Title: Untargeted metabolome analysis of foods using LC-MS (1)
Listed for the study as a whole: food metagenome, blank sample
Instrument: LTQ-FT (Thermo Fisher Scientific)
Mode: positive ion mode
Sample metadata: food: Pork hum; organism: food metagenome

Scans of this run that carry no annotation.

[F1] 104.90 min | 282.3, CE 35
above 25% of base peak:
265.2 247.3
5-25%:
191.2
below 5%:
135.0 163.1 149.1 151.0 165.2 177.1 198.1 184.1 212.2 156.1 170.2 226.3 167.1 123.1

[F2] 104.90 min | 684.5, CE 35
above 25% of base peak:
333.3 389.4 632.6 491.5 573.5 532.5 631.7 614.1 531.5 667.7
5-25%:
557.6 650.2 373.4 492.6 391.4 335.3 510.4 375.3 349.3 600.6 604.6 635.7 418.4 549.3 517.4 374.3 615.8 586.3 514.7 666.6 411.4 501.4 351.1 319.5 483.4 509.3

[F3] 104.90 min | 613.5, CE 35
above 25% of base peak:
595.5 521.5
5-25%:
539.5 577.6 437.5 503.6 501.4 497.5 557.7
below 5%:
425.6 483.6 529.6 335.3 407.2 423.4 369.5 465.4 299.2 515.4 419.5 409.3 457.6 267.4 281.6 351.3 315.3 485.6 543.6 493.5 231.2 433.3 469.3 323.5 355.2 596.5 379.5

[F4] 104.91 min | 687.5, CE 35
above 25% of base peak:
587.6 391.3 547.6 335.3 573.5 561.3 669.6
5-25%:
559.6 351.4 574.4 319.2 557.4 375.6 588.5 389.4 333.2 603.6 548.6 638.6 407.4 334.6 374.9 373.5 313.3 336.2 533.6 392.3 515.5 668.5 644.8 601.6 269.3 634.0 628.1
below 5%:
505.4 531.6

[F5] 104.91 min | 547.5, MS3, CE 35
above 25% of base peak:
529.6 279.4
5-25%:
297.1 463.3 511.4 261.3 335.4 211.4 351.2 345.3 437.8 251.2 333.5 195.0 447.2 429.7 473.4 391.5 455.3 198.9 177.2 361.4 246.3
below 5%:
247.0 305.2 209.3 243.2 417.9 268.9

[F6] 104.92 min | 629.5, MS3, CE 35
above 25% of base peak:
611.6 443.3
5-25%:
353.3 513.6 515.5 277.4 431.2 279.2 545.6 231.4 261.6 187.3 543.5 537.5 427.7 473.7 495.7 317.3 573.7
below 5%:
229.2 435.7 593.6 216.8 211.1 432.0 359.5 272.6 517.3 429.7 459.6 572.7 471.7

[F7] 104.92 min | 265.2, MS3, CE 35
above 25% of base peak:
247.3
5-25%:
149.1 135.0 163.2
below 5%:
122.9 191.1 109.1 165.1 140.9 177.3 151.1 181.2 125.0 96.9 155.0

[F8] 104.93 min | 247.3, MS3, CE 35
above 25% of base peak:
149.1 163.1 177.1 135.1 191.1
5-25%:
123.1 165.1 121.0 109.0 219.1 205.1 93.1 136.9 107.0 151.2 81.0
below 5%:
99.0 95.1 79.1 175.2 111.2

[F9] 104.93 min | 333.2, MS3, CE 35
above 25% of base peak:
89.9
5-25%:
315.3

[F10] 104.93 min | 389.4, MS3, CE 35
above 25% of base peak:
333.2
5-25%:
334.1
below 5%:
110.0

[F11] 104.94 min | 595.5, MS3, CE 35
above 25% of base peak:
521.5 539.4 559.6 577.5 503.5
5-25%:
493.4 423.3 201.3 341.5 239.2 475.7 439.6 353.4 393.4 297.3 427.6 381.5 465.3 445.3 409.4 511.3 491.5 455.4 549.7 419.1 285.4 343.4 220.0
below 5%:
185.1 447.6 295.4 431.3 407.6 489.6 323.4 293.4

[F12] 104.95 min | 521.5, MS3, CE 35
above 25% of base peak:
503.6
5-25%:
423.1 433.5 405.5 377.6 451.6 437.4 465.7 307.6 195.1 359.5 419.2 337.2 425.6 449.8 313.4 423.8 421.5 447.4 409.4 325.4
below 5%:
485.6 345.2 211.4 241.5 269.5 379.4 199.0 353.4 415.4 251.6 407.4 279.2 479.0 197.3 297.3

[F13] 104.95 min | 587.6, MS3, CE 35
above 25% of base peak:
375.3 476.1

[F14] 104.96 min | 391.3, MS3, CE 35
above 25% of base peak:
335.3
5-25%:
251.1 195.1

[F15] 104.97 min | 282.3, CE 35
above 25% of base peak:
265.3 247.3
5-25%:
163.1
below 5%:
135.1 184.1 149.1 198.2 191.1 125.1 151.1 212.3 156.1 170.1 177.0 226.3 123.1

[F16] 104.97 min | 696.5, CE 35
above 25% of base peak:
547.4 629.6 529.5 507.4 647.5 611.5
5-25%:
353.2 628.7 351.3 279.3 614.7 646.4 505.4 665.5 489.5
below 5%:
515.5 335.4 517.4 678.6 491.5 664.5 277.2 447.5 269.2 601.6 519.6 545.4 463.4 449.4 593.3 471.5 229.2 437.5 419.6 423.3 531.4

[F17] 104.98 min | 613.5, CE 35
above 25% of base peak:
595.5 521.4
5-25%:
539.6 503.5 577.6 423.4 515.6 433.5 559.6 557.5
below 5%:
501.6 395.6 497.4 325.4 381.4 441.3 485.6 383.4 529.5 377.2 475.5 543.5 351.3 511.5 487.5 457.5 367.3 463.3 379.4 311.3 397.4 465.6 387.2 277.4 489.5 409.3

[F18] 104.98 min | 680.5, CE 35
above 25% of base peak:
613.5 649.4
5-25%:
423.3 595.4 283.3 367.4 631.4 612.9 627.6 645.5 368.4 535.6
below 5%:
662.5 553.6 369.5 531.5 483.9 661.7 407.3 424.3 663.5 501.6 353.2 536.5 596.2 375.1

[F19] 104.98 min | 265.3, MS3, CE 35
above 25% of base peak:
247.2
5-25%:
149.0
below 5%:
111.0 95.0 151.1 163.0 135.0 165.2 109.0 191.0 97.1 179.1 155.0 137.2 181.1 167.0

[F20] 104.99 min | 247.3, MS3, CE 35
above 25% of base peak:
191.1 135.1 177.2 163.1 149.1 205.2 95.0
5-25%:
121.1 137.0 165.1 107.0 219.6 151.0 123.1 81.1 147.2 111.1 91.0 97.0 93.0
below 5%:
179.0 167.2 153.3 109.0

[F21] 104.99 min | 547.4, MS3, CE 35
above 25% of base peak:
473.6 279.2 156.3 165.1 529.5
5-25%:
405.4 511.3 177.4 359.6 251.2 269.3 419.7 233.4 335.2 243.0

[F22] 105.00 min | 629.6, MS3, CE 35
above 25% of base peak:
611.2 277.2 611.8 353.3 494.4 473.6 559.5
5-25%:
295.3 601.5 297.1 259.1 453.5 593.7 191.3 315.5 355.5 585.7 339.4 313.2 279.2 395.5 517.2 333.3 257.5 527.9 555.8 409.7 573.1 241.3
below 5%:
243.2 519.5 393.3 499.8 287.7

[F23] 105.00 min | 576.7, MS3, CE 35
above 25% of base peak:
560.6 324.4
5-25%:
561.7 312.3 322.3
below 5%:
559.5 264.0 306.5 558.6 213.9 520.5 463.0 267.0 325.4 343.2

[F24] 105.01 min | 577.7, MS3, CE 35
above 25% of base peak:
560.6 561.7 324.5 325.4
5-25%:
306.9 295.2 313.4 559.9 264.4 194.9
below 5%:
265.1

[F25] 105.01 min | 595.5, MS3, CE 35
above 25% of base peak:
521.6 577.6 539.5 559.6 503.4
5-25%:
421.3 453.5 471.5 409.5 531.7 507.8 493.6 405.4 475.3 355.4 208.9 393.3 227.4 449.5 461.8 345.5 437.5 257.4 477.4 365.5 489.5 207.1 467.6
below 5%:
269.2 379.5 351.2 407.3 549.4 251.3 337.2 341.3

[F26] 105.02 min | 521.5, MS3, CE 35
above 25% of base peak:
503.7 395.4 279.2 367.2 343.6 381.1 452.0
5-25%:
341.4 442.2 365.4 251.3 195.0 425.6 369.7 363.7 437.4 435.3 391.4 307.2 393.6 295.1 377.3 485.5 325.1 379.4 211.3 351.3 447.7 479.3 253.3 255.3 241.1 349.5 311.4 155.2 339.6

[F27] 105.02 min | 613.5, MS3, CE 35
above 25% of base peak:
595.6 521.7
5-25%:
539.5 557.7 225.3 521.1 411.5 465.0 543.8 541.6 235.4 503.6 395.2 409.4 577.9 361.0 419.3 543.1 277.0 443.6 283.4 559.7 299.3 502.8
below 5%:
327.3 485.8 519.4 241.4 195.1 488.1 423.6 405.5 381.7 475.5 433.5 445.6

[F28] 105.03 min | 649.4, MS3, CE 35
above 25% of base peak:
283.4
5-25%:
200.8 206.5 437.3

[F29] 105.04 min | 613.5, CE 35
above 25% of base peak:
595.6 521.6
5-25%:
455.7 257.0 312.4 425.4 291.0 493.7 397.4 349.2 585.4 525.5 407.4 363.6 337.4 483.3 445.4 539.5 577.6 423.6 567.5 501.4 511.4 226.4 568.2 391.2 471.4 383.5
below 5%:
277.4 343.1 282.2 239.1 339.5 529.5 335.3 236.9

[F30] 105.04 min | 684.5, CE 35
above 25% of base peak:
649.9 266.2 491.2 531.5
5-25%:
631.9
